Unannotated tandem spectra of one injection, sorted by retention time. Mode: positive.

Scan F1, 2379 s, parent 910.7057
m=892.663 i=100,
m=650.670 i=82,
m=725.723 i=50,
m=791.699 i=45,
m=823.627 i=37,
m=893.478 i=37,
m=851.280 i=37,
m=825.925 i=35,
m=595.802 i=23,
m=649.671 i=23

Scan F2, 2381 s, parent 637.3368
m=431.227 i=100,
m=375.145 i=38,
m=581.324 i=37,
m=353.194 i=21,
m=297.112 i=15,
m=367.302 i=10,
m=432.153 i=9,
m=285.235 i=6,
m=229.165 i=6,
m=385.318 i=5

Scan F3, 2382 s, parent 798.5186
m=780.619 i=100,
m=599.542 i=36,
m=184.081 i=33,
m=613.583 i=27,
m=460.297 i=20,
m=496.457 i=20,
m=459.330 i=18,
m=657.627 i=12,
m=697.577 i=8,
m=221.919 i=8

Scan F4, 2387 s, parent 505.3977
m=460.471 i=100,
m=487.524 i=57,
m=459.557 i=26,
m=488.458 i=12,
m=445.207 i=11,
m=193.158 i=8,
m=365.273 i=8,
m=446.872 i=7,
m=183.876 i=7,
m=400.310 i=7

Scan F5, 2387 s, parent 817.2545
m=184.072 i=100,
m=198.973 i=16,
m=185.076 i=10,
m=447.340 i=5,
m=104.106 i=3,
m=200.787 i=3,
m=425.331 i=2,
m=348.236 i=2,
m=535.575 i=2,
m=649.013 i=2

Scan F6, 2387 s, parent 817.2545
m=631.684 i=100,
m=632.723 i=89,
m=798.781 i=57,
m=799.615 i=51,
m=184.090 i=48,
m=599.617 i=40,
m=645.571 i=32,
m=600.636 i=30,
m=785.619 i=25,
m=513.396 i=20

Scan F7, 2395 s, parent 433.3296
m=289.070 i=100,
m=275.084 i=98,
m=141.045 i=63,
m=127.077 i=55,
m=85.082 i=34,
m=148.956 i=27,
m=307.155 i=24,
m=293.077 i=24,
m=320.940 i=22,
m=322.892 i=14

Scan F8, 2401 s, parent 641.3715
m=194.966 i=100,
m=341.395 i=14,
m=623.535 i=11,
m=624.626 i=8,
m=622.709 i=6,
m=578.262 i=5,
m=581.287 i=5,
m=595.589 i=4,
m=560.676 i=4,
m=456.509 i=4

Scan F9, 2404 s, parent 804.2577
m=619.651 i=100,
m=786.649 i=57,
m=183.998 i=33,
m=761.635 i=33,
m=609.628 i=30,
m=663.686 i=25,
m=503.167 i=23,
m=745.613 i=20,
m=371.071 i=19,
m=429.196 i=19

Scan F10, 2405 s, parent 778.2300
m=418.330 i=100,
m=760.635 i=77,
m=361.318 i=50,
m=184.060 i=29,
m=743.357 i=19,
m=637.652 i=18,
m=759.755 i=15,
m=390.348 i=12,
m=505.235 i=7,
m=583.647 i=7

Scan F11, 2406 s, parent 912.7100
m=727.760 i=100,
m=825.677 i=63,
m=894.690 i=53,
m=895.684 i=33,
m=652.792 i=31,
m=869.051 i=26,
m=827.735 i=24,
m=793.670 i=21,
m=728.891 i=21,
m=828.689 i=19

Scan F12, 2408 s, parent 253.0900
m=235.124 i=100,
m=210.947 i=86,
m=195.099 i=50,
m=217.107 i=29,
m=193.018 i=27,
m=175.073 i=12,
m=197.069 i=10,
m=169.005 i=8,
m=127.076 i=7,
m=207.146 i=7

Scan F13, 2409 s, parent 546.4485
m=447.432 i=100,
m=529.461 i=14,
m=528.528 i=13,
m=446.191 i=3,
m=501.443 i=3,
m=361.408 i=2

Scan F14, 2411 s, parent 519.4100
m=501.441 i=100,
m=474.492 i=41,
m=502.445 i=24,
m=503.258 i=23,
m=456.443 i=20,
m=461.415 i=12,
m=500.384 i=12,
m=443.274 i=11,
m=403.284 i=10,
m=459.034 i=10

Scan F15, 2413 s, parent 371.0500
m=328.962 i=100,
m=259.107 i=39,
m=353.193 i=20,
m=194.979 i=19,
m=355.076 i=18,
m=129.021 i=12,
m=241.080 i=12,
m=294.947 i=11,
m=310.989 i=10,
m=147.065 i=9

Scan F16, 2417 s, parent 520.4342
m=503.439 i=100,
m=476.438 i=48,
m=504.379 i=29,
m=461.173 i=25,
m=463.411 i=17,
m=475.316 i=12,
m=391.142 i=11,
m=485.464 i=11,
m=458.388 i=11,
m=195.026 i=11

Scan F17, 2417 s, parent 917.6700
m=286.989 i=100,
m=266.002 i=15,
m=184.073 i=8,
m=539.298 i=8,
m=594.172 i=7,
m=250.171 i=7,
m=391.290 i=7,
m=159.153 i=7,
m=636.589 i=7,
m=102.966 i=6

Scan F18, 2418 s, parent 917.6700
m=470.324 i=100,
m=471.295 i=48,
m=469.312 i=43,
m=869.496 i=7,
m=286.902 i=6,
m=899.693 i=6,
m=629.680 i=6,
m=856.566 i=4,
m=881.462 i=3,
m=859.583 i=3

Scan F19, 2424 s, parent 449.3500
m=291.144 i=100,
m=290.156 i=95,
m=141.085 i=70,
m=142.094 i=45,
m=289.068 i=37,
m=99.124 i=17,
m=309.237 i=17,
m=308.165 i=15,
m=431.436 i=11,
m=143.076 i=10

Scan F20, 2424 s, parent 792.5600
m=184.072 i=100,
m=575.501 i=29,
m=198.973 i=14,
m=651.534 i=11,
m=95.085 i=6,
m=607.554 i=5,
m=109.101 i=4,
m=123.117 i=3,
m=339.287 i=3,
m=121.101 i=3

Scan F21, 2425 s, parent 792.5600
m=651.643 i=100,
m=607.666 i=94,
m=575.600 i=88,
m=606.722 i=20,
m=437.262 i=15,
m=184.031 i=11,
m=605.721 i=11,
m=774.666 i=10,
m=463.295 i=5,
m=775.702 i=4

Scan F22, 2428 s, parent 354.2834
m=103.058 i=100,
m=175.076 i=71,
m=337.253 i=34,
m=309.255 i=4

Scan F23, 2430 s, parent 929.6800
m=286.993 i=100,
m=911.850 i=45,
m=844.618 i=27,
m=767.690 i=24,
m=818.682 i=16,
m=624.607 i=15,
m=469.366 i=12,
m=483.321 i=11,
m=665.633 i=10,
m=869.456 i=9

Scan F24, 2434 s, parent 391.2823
m=279.092 i=100,
m=148.943 i=97,
m=113.053 i=32,
m=166.946 i=20,
m=261.126 i=18,
m=71.091 i=11,
m=373.167 i=6,
m=260.139 i=2,
m=374.113 i=2

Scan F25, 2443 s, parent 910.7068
m=850.682 i=100,
m=892.812 i=82,
m=650.699 i=79,
m=852.710 i=53,
m=893.885 i=41,
m=725.790 i=38,
m=283.100 i=37,
m=823.773 i=31,
m=649.697 i=31,
m=851.647 i=28

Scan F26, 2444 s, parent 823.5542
m=184.072 i=100,
m=305.979 i=95,
m=222.013 i=48,
m=104.106 i=16,
m=640.497 i=9,
m=120.966 i=8,
m=646.454 i=8,
m=185.076 i=7,
m=602.518 i=6,
m=624.501 i=6

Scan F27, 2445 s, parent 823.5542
m=805.551 i=100,
m=306.000 i=96,
m=764.677 i=44,
m=221.935 i=30,
m=638.638 i=28,
m=787.588 i=24,
m=628.703 i=21,
m=184.088 i=20,
m=806.606 i=20,
m=385.267 i=19

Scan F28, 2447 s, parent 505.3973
m=460.354 i=100,
m=487.505 i=46,
m=496.865 i=21,
m=459.414 i=17,
m=406.337 i=14,
m=326.283 i=11,
m=333.831 i=10,
m=385.300 i=9,
m=445.350 i=8,
m=290.173 i=8

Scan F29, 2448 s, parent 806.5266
m=607.587 i=100,
m=788.722 i=52,
m=621.600 i=35,
m=705.605 i=25,
m=184.001 i=21,
m=665.638 i=21,
m=533.560 i=17,
m=687.638 i=14,
m=589.609 i=11,
m=719.586 i=11

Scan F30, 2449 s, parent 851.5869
m=184.072 i=100,
m=243.994 i=43,
m=819.469 i=40,
m=102.055 i=22,
m=750.447 i=9,
m=373.210 i=8,
m=185.075 i=8,
m=284.026 i=8,
m=554.793 i=5,
m=138.064 i=5

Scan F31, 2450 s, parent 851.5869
m=607.521 i=100,
m=324.253 i=34,
m=566.280 i=23,
m=806.552 i=21,
m=385.208 i=16,
m=833.776 i=15,
m=496.368 i=6,
m=792.714 i=5,
m=805.715 i=5,
m=793.701 i=3

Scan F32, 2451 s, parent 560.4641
m=461.356 i=100,
m=542.412 i=31,
m=543.430 i=26,
m=497.292 i=18,
m=515.430 i=16,
m=525.371 i=9,
m=446.252 i=9,
m=462.361 i=8,
m=507.276 i=7,
m=481.341 i=6

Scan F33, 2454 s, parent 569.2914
m=457.167 i=100,
m=401.105 i=18,
m=513.229 i=12

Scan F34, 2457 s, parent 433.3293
m=289.103 i=100,
m=275.101 i=96,
m=127.093 i=66,
m=141.101 i=60,
m=293.171 i=32,
m=307.209 i=25,
m=320.941 i=25,
m=148.983 i=22,
m=323.027 i=19,
m=99.094 i=16

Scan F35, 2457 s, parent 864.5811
m=184.072 i=100,
m=207.997 i=22,
m=541.479 i=18,
m=779.478 i=15,
m=154.117 i=8,
m=334.216 i=7,
m=185.892 i=7,
m=463.292 i=6,
m=96.905 i=6,
m=779.203 i=6

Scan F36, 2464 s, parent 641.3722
m=194.996 i=100,
m=517.520 i=41,
m=623.608 i=30,
m=456.436 i=16,
m=622.693 i=16,
m=624.496 i=13,
m=578.499 i=13,
m=341.342 i=11,
m=495.554 i=10,
m=567.493 i=8

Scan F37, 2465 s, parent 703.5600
m=184.012 i=100,
m=185.020 i=29,
m=685.654 i=21,
m=186.005 i=14

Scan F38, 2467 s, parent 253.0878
m=235.167 i=100,
m=210.966 i=83,
m=195.016 i=71,
m=217.223 i=24,
m=207.224 i=18,
m=193.075 i=14,
m=168.940 i=9,
m=137.117 i=6,
m=197.160 i=6,
m=151.067 i=5

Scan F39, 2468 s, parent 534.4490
m=474.869 i=100,
m=288.907 i=43,
m=492.879 i=34,
m=300.908 i=26,
m=475.869 i=25,
m=100.112 i=25,
m=415.855 i=23,
m=347.921 i=23,
m=306.920 i=17,
m=322.914 i=16

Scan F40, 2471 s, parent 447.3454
m=289.075 i=100,
m=141.051 i=57,
m=307.142 i=24,
m=99.071 i=14,
m=85.099 i=14,
m=148.966 i=11,
m=289.788 i=3

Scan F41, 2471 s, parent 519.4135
m=501.549 i=100,
m=474.552 i=80,
m=500.565 i=59,
m=461.348 i=33,
m=503.259 i=27,
m=255.159 i=21,
m=443.368 i=18,
m=502.518 i=18,
m=473.704 i=15,
m=392.316 i=14

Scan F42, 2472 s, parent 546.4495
m=447.311 i=100,
m=529.467 i=30,
m=528.474 i=20,
m=483.444 i=5,
m=511.502 i=5,
m=487.499 i=4,
m=501.419 i=4,
m=459.353 i=3,
m=486.177 i=2,
m=361.427 i=2

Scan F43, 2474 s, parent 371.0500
m=329.030 i=100,
m=259.181 i=28,
m=353.134 i=21,
m=355.145 i=21,
m=194.996 i=19,
m=295.094 i=10,
m=129.005 i=10,
m=146.984 i=8,
m=241.236 i=7,
m=311.076 i=6

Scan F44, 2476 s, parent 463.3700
m=446.192 i=100,
m=445.387 i=77,
m=351.119 i=74,
m=290.131 i=71,
m=291.151 i=62,
m=141.047 i=59,
m=305.169 i=53,
m=309.186 i=47,
m=304.145 i=45,
m=142.114 i=40

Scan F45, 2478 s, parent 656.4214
m=499.237 i=100,
m=555.300 i=61,
m=611.362 i=14,
m=118.049 i=8,
m=443.175 i=5

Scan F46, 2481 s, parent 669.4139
m=651.597 i=100,
m=484.537 i=85,
m=613.362 i=83,
m=624.506 i=70,
m=571.599 i=59,
m=611.514 i=46,
m=593.488 i=42,
m=633.570 i=29,
m=609.507 i=26,
m=606.586 i=22

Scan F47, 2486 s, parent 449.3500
m=290.175 i=100,
m=291.159 i=100,
m=141.101 i=68,
m=142.090 i=53,
m=289.179 i=52,
m=309.185 i=31,
m=431.394 i=25,
m=99.050 i=23,
m=308.281 i=22,
m=143.109 i=18

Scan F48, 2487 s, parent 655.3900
m=194.981 i=100,
m=637.629 i=88,
m=638.533 i=84,
m=599.368 i=71,
m=592.673 i=33,
m=557.437 i=33,
m=597.702 i=30,
m=341.312 i=28,
m=470.397 i=27,
m=371.267 i=24

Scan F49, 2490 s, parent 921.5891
m=903.775 i=100,
m=661.539 i=84,
m=874.742 i=53,
m=836.980 i=45,
m=885.561 i=36,
m=861.812 i=32,
m=828.716 i=31,
m=864.562 i=22,
m=511.974 i=20,
m=883.170 i=20

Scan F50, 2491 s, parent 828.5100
m=727.535 i=100,
m=221.959 i=62,
m=810.651 i=46,
m=588.310 i=18,
m=643.621 i=13,
m=629.557 i=12,
m=607.559 i=10,
m=487.306 i=6,
m=184.003 i=5,
m=796.647 i=5

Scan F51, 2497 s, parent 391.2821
m=148.977 i=100,
m=279.118 i=97,
m=113.104 i=31,
m=261.020 i=26,
m=166.984 i=24,
m=373.285 i=10,
m=374.186 i=3,
m=346.397 i=2

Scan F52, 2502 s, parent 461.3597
m=289.058 i=100,
m=141.050 i=73,
m=303.201 i=66,
m=155.051 i=54,
m=307.176 i=42,
m=99.081 i=35,
m=321.154 i=31,
m=85.111 i=25,
m=148.959 i=7,
m=83.096 i=6

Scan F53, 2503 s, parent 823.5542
m=305.979 i=100,
m=184.072 i=87,
m=104.107 i=15,
m=222.012 i=10,
m=185.076 i=9,
m=646.453 i=7,
m=120.966 i=5,
m=146.981 i=5,
m=206.055 i=3,
m=538.459 i=3

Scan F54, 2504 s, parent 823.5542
m=805.695 i=100,
m=305.934 i=67,
m=628.650 i=57,
m=184.082 i=39,
m=638.689 i=38,
m=764.635 i=35,
m=787.612 i=21,
m=806.619 i=19,
m=682.667 i=17,
m=778.631 i=16

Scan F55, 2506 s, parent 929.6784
m=911.844 i=100,
m=287.005 i=100,
m=767.557 i=70,
m=844.679 i=64,
m=483.493 i=51,
m=842.764 i=47,
m=687.540 i=39,
m=841.834 i=39,
m=665.910 i=35,
m=893.539 i=35

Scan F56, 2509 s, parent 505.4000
m=460.404 i=100,
m=487.508 i=52,
m=488.504 i=22,
m=445.271 i=18,
m=195.193 i=11,
m=374.429 i=8,
m=417.078 i=8,
m=405.447 i=8,
m=403.109 i=8,
m=424.401 i=7

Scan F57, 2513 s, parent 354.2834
m=103.029 i=100,
m=175.020 i=77,
m=337.211 i=38,
m=336.350 i=11,
m=309.239 i=3

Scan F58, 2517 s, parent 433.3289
m=275.094 i=100,
m=289.130 i=85,
m=127.046 i=58,
m=141.076 i=53,
m=293.142 i=29,
m=85.090 i=28,
m=307.176 i=24,
m=148.969 i=23,
m=320.993 i=21,
m=322.893 i=17

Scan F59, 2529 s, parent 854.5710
m=222.012 i=100,
m=184.072 i=43,
m=120.966 i=23,
m=655.502 i=10,
m=767.452 i=10,
m=487.218 i=9,
m=124.037 i=8,
m=207.998 i=6,
m=753.474 i=4,
m=305.978 i=4

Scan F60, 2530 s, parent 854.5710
m=753.643 i=100,
m=669.645 i=68,
m=836.641 i=61,
m=767.680 i=47,
m=221.958 i=42,
m=610.642 i=42,
m=184.047 i=15,
m=655.645 i=15,
m=769.654 i=9,
m=837.586 i=9

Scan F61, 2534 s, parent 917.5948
m=799.660 i=100,
m=470.363 i=47,
m=564.479 i=40,
m=471.434 i=33,
m=899.270 i=32,
m=219.130 i=31,
m=742.557 i=20,
m=612.594 i=19,
m=857.514 i=19,
m=743.544 i=17

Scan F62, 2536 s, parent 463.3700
m=446.215 i=100,
m=290.118 i=76,
m=291.111 i=75,
m=304.165 i=67,
m=305.146 i=66,
m=141.073 i=65,
m=155.033 i=52,
m=445.372 i=50,
m=142.059 i=41,
m=156.069 i=40

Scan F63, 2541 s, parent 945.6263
m=624.459 i=100,
m=219.047 i=24,
m=279.187 i=23,
m=261.008 i=22,
m=362.164 i=17,
m=564.458 i=13,
m=799.668 i=13,
m=783.615 i=10,
m=826.636 i=10,
m=579.541 i=9

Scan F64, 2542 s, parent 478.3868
m=100.112 i=100,
m=149.022 i=94,
m=360.837 i=77,
m=419.849 i=60,
m=156.173 i=54,
m=123.079 i=44,
m=184.073 i=41,
m=263.899 i=38,
m=109.100 i=37,
m=154.158 i=33

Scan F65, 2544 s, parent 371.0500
m=329.035 i=100,
m=259.184 i=32,
m=194.991 i=27,
m=353.072 i=25,
m=355.083 i=19,
m=294.977 i=12,
m=311.001 i=12,
m=128.999 i=10,
m=147.041 i=8,
m=241.237 i=7

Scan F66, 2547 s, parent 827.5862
m=102.055 i=100,
m=184.072 i=63,
m=243.994 i=11,
m=279.267 i=11,
m=794.466 i=6,
m=305.979 i=5,
m=185.076 i=5,
m=121.101 i=4,
m=95.085 i=3,
m=324.288 i=3

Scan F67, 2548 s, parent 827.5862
m=583.611 i=100,
m=324.338 i=27,
m=542.348 i=27,
m=782.660 i=23,
m=809.578 i=16,
m=361.325 i=14,
m=496.440 i=8,
m=767.562 i=6,
m=782.017 i=5,
m=584.299 i=4

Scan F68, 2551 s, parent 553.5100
m=239.216 i=100,
m=240.224 i=94,
m=123.080 i=15,
m=241.228 i=14,
m=137.087 i=12,
m=222.233 i=11,
m=221.208 i=10,
m=313.220 i=7,
m=138.104 i=6,
m=124.053 i=6

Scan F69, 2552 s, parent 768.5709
m=551.500 i=100,
m=198.973 i=39,
m=313.272 i=17,
m=239.236 i=10,
m=95.085 i=6,
m=184.072 i=5,
m=109.101 i=4,
m=511.238 i=4,
m=216.984 i=3,
m=123.116 i=3

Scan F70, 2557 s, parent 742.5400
m=683.577 i=100,
m=601.607 i=87,
m=697.617 i=71,
m=724.523 i=38,
m=184.000 i=30,
m=696.621 i=17,
m=649.563 i=15,
m=679.776 i=15,
m=644.659 i=11,
m=563.466 i=10

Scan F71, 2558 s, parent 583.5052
m=279.285 i=100,
m=565.527 i=48,
m=269.218 i=22,
m=285.300 i=19,
m=509.549 i=19,
m=547.623 i=14,
m=301.283 i=11,
m=425.489 i=11,
m=566.390 i=10,
m=523.382 i=9

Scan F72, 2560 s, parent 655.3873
m=592.621 i=100,
m=195.017 i=94,
m=637.673 i=50,
m=574.704 i=39,
m=638.511 i=38,
m=579.758 i=30,
m=597.676 i=25,
m=610.522 i=20,
m=571.445 i=18,
m=556.619 i=15

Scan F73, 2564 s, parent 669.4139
m=611.465 i=100,
m=651.547 i=73,
m=624.565 i=67,
m=613.437 i=67,
m=571.566 i=57,
m=544.527 i=40,
m=605.629 i=32,
m=564.542 i=32,
m=623.699 i=30,
m=633.446 i=25

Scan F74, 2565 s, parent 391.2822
m=148.937 i=100,
m=279.098 i=98,
m=113.038 i=32,
m=261.012 i=22,
m=166.940 i=22,
m=373.360 i=9

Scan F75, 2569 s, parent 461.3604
m=289.069 i=100,
m=303.156 i=78,
m=141.076 i=55,
m=155.073 i=50,
m=307.166 i=27,
m=99.090 i=26,
m=321.191 i=23,
m=85.120 i=21,
m=148.929 i=7,
m=113.053 i=7

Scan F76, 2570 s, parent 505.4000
m=487.292 i=100,
m=460.320 i=74,
m=283.072 i=46,
m=488.427 i=31,
m=417.109 i=30,
m=281.109 i=26,
m=282.179 i=15,
m=442.412 i=13,
m=463.564 i=13,
m=445.420 i=13

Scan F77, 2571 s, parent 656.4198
m=500.241 i=100,
m=499.237 i=32,
m=556.302 i=17,
m=444.178 i=17,
m=443.175 i=8,
m=555.299 i=4

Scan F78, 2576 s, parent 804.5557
m=184.009 i=100,
m=703.540 i=66,
m=221.956 i=58,
m=619.609 i=22,
m=786.719 i=15,
m=564.376 i=13,
m=583.559 i=13,
m=605.576 i=11,
m=463.306 i=3,
m=418.361 i=2

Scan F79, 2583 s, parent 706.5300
m=184.021 i=100,
m=184.991 i=24,
m=185.983 i=12

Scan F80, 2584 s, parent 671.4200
m=612.505 i=100,
m=626.553 i=73,
m=573.581 i=65,
m=653.524 i=54,
m=611.664 i=23,
m=654.350 i=22,
m=613.471 i=19,
m=652.828 i=16,
m=635.618 i=9,
m=385.257 i=9

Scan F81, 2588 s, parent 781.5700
m=763.528 i=100,
m=183.967 i=83,
m=640.536 i=25,
m=525.230 i=20,
m=543.258 i=19,
m=551.551 i=13,
m=185.036 i=13,
m=722.701 i=11,
m=762.632 i=10,
m=721.595 i=10

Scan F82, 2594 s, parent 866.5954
m=681.697 i=100,
m=848.583 i=46,
m=609.602 i=30,
m=258.060 i=28,
m=803.576 i=26,
m=834.520 i=23,
m=765.694 i=20,
m=726.639 i=19,
m=779.719 i=15,
m=806.706 i=12

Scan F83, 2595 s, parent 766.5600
m=625.603 i=100,
m=198.935 i=33,
m=748.620 i=13,
m=511.322 i=9,
m=341.370 i=9,
m=403.346 i=9,
m=184.057 i=9,
m=613.521 i=7,
m=749.609 i=7,
m=707.558 i=4

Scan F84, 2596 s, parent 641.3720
m=195.071 i=100,
m=623.575 i=36,
m=578.613 i=15,
m=583.499 i=11,
m=622.494 i=11,
m=577.606 i=10,
m=624.459 i=10,
m=560.359 i=10,
m=581.345 i=9,
m=341.384 i=9

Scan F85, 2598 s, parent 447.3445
m=289.126 i=100,
m=141.052 i=67,
m=307.224 i=29,
m=85.115 i=16,
m=99.061 i=13,
m=148.958 i=9,
m=431.123 i=3

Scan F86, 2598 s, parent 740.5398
m=695.440 i=100,
m=647.421 i=57,
m=722.588 i=46,
m=568.857 i=26,
m=599.611 i=23,
m=377.254 i=23,
m=364.345 i=16,
m=681.485 i=12,
m=661.315 i=10,
m=623.695 i=10

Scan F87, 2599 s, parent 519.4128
m=474.381 i=100,
m=500.551 i=44,
m=459.428 i=32,
m=502.519 i=27,
m=473.528 i=23,
m=503.267 i=23,
m=438.284 i=17,
m=491.659 i=17,
m=392.265 i=15,
m=445.347 i=15

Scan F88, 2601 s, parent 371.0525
m=329.001 i=100,
m=194.981 i=26,
m=353.063 i=25,
m=259.149 i=23,
m=355.107 i=18,
m=294.974 i=13,
m=311.087 i=10,
m=128.948 i=7,
m=241.132 i=7,
m=147.007 i=7

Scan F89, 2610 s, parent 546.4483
m=447.387 i=100,
m=529.438 i=83,
m=528.466 i=56,
m=483.442 i=24,
m=501.375 i=12,
m=500.482 i=10,
m=446.721 i=9,
m=488.388 i=8,
m=459.456 i=8,
m=465.385 i=7

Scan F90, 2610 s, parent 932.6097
m=286.989 i=100,
m=287.992 i=13,
m=305.000 i=4,
m=268.978 i=3,
m=770.467 i=2

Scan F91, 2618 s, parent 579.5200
m=266.218 i=100,
m=265.195 i=80,
m=240.181 i=48,
m=239.172 i=44,
m=267.229 i=40,
m=505.577 i=23,
m=248.223 i=22,
m=323.250 i=22,
m=322.233 i=20,
m=247.202 i=18

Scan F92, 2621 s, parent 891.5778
m=873.794 i=100,
m=799.649 i=61,
m=706.671 i=53,
m=831.482 i=49,
m=628.724 i=47,
m=219.138 i=44,
m=828.418 i=40,
m=773.673 i=32,
m=631.646 i=30,
m=859.667 i=29

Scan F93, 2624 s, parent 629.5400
m=342.346 i=100,
m=341.324 i=54,
m=343.312 i=51,
m=270.239 i=5,
m=269.246 i=5,
m=271.312 i=3,
m=203.123 i=3,
m=204.208 i=3,
m=344.235 i=2,
m=345.384 i=2

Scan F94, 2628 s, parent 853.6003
m=102.055 i=100,
m=184.072 i=26,
m=279.266 i=5,
m=185.076 i=4,
m=121.100 i=4,
m=95.086 i=4,
m=119.085 i=4,
m=474.055 i=3,
m=578.492 i=3,
m=750.195 i=3

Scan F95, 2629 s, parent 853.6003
m=609.617 i=100,
m=808.603 i=23,
m=542.280 i=17,
m=350.286 i=12,
m=568.341 i=9,
m=324.315 i=9,
m=387.410 i=7,
m=835.731 i=7,
m=361.394 i=5,
m=522.419 i=4

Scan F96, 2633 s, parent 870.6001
m=577.545 i=100,
m=685.586 i=28,
m=653.517 i=23,
m=852.682 i=22,
m=810.584 i=14,
m=652.635 i=8,
m=586.173 i=5,
m=627.595 i=5,
m=671.486 i=4,
m=812.653 i=4

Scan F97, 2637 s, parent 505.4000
m=487.500 i=100,
m=460.391 i=66,
m=488.424 i=31,
m=486.461 i=25,
m=442.327 i=22,
m=459.400 i=16,
m=447.333 i=15,
m=469.374 i=9,
m=489.235 i=9,
m=363.336 i=8

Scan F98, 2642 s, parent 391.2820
m=279.104 i=100,
m=148.971 i=95,
m=113.037 i=26,
m=261.009 i=24,
m=166.978 i=20,
m=71.077 i=12,
m=373.408 i=9,
m=346.243 i=3,
m=328.233 i=3

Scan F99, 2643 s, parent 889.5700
m=629.662 i=100,
m=628.622 i=28,
m=627.622 i=19,
m=871.582 i=14,
m=704.746 i=11,
m=831.670 i=7,
m=829.646 i=6,
m=341.332 i=6,
m=813.525 i=5,
m=343.283 i=4

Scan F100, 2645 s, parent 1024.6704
m=1006.804 i=100,
m=520.557 i=23,
m=538.652 i=13,
m=992.944 i=10,
m=966.972 i=9,
m=1005.138 i=8,
m=806.511 i=7,
m=643.697 i=7,
m=548.167 i=7,
m=1007.660 i=7

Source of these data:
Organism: Mus musculus
Acquired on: LTQ Orbitrap Velos
Material: lung
Method: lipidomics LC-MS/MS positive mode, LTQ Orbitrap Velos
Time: 1 days
Data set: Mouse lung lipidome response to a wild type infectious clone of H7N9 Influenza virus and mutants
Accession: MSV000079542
